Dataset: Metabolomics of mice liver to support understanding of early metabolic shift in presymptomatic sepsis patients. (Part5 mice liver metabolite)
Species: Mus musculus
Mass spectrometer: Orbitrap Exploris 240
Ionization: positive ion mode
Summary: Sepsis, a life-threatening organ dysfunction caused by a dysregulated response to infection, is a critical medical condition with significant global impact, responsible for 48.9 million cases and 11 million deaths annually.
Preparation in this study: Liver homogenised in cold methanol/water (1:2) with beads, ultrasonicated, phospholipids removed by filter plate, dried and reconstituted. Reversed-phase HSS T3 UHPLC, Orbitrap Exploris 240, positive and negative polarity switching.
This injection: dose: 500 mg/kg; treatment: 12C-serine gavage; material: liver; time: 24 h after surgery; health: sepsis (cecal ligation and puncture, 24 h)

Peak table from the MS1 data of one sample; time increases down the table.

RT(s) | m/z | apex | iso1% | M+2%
357 | 527.366 | 7.1e4 | - | -
358 | 250.093 | 7.2e5 | - | -
358 | 344.228 | 3.3e5 | - | -
359 | 243.134 | 2.2e5 | - | -
359 | 261.144 | 1.6e5 | - | -
359 | 165.112 | 1.6e5 | - | -
359 | 103.075 | 7.0e4 | - | -
359 | 183.149 | 1.6e5 | - | -
360 | 256.175 | 7.2e5 | - | -
360 | 203.139 | 6.6e5 | - | -
360 | 133.086 | 5.0e5 | - | -
360 | 86.096 | 2.9e5 | - | -
360 | 225.121 | 1.8e5 | - | -
360 | 261.131 | 1.5e5 | - | -
360 | 177.112 | 1.3e5 | - | -
360 | 233.149 | 1.1e5 | - | -
361 | 538.810 | 3.8e5 | 52 | -
361 | 186.112 | 8.5e4 | - | -
361 | 195.113 | 7.7e4 | - | -
361 | 351.243 | 2.6e5 | 63 | -
361 | 526.361 | 2.2e5 | 59 | -
361 | 247.129 | 2.0e5 | - | -
361 | 375.767 | 8.3e4 | - | -
361 | 178.134 | 6.6e4 | - | -
362 | 423.258 | 7.0e5 | 40 | -
362 | 584.206 | 1.1e5 | - | -
362 | 302.207 | 8.6e4 | - | -
362 | 269.197 | 6.1e4 | - | -
363 | 313.186 | 3.7e5 | 16 | -
363 | 235.111 | 2.9e5 | - | -
363 | 208.133 | 1.3e5 | - | -
363 | 274.176 | 9.1e4 | - | -
363 | 295.165 | 1.6e5 | 20 | -
363 | 330.212 | 1.5e5 | 13 | -
363 | 292.201 | 1.2e5 | - | -
364 | 253.118 | 2.6e5 | - | -
364 | 347.145 | 1.3e5 | - | -
364 | 168.138 | 5.9e4 | - | -
365 | 157.083 | 2.1e5 | - | -
366 | 328.160 | 3.6e5 | - | -
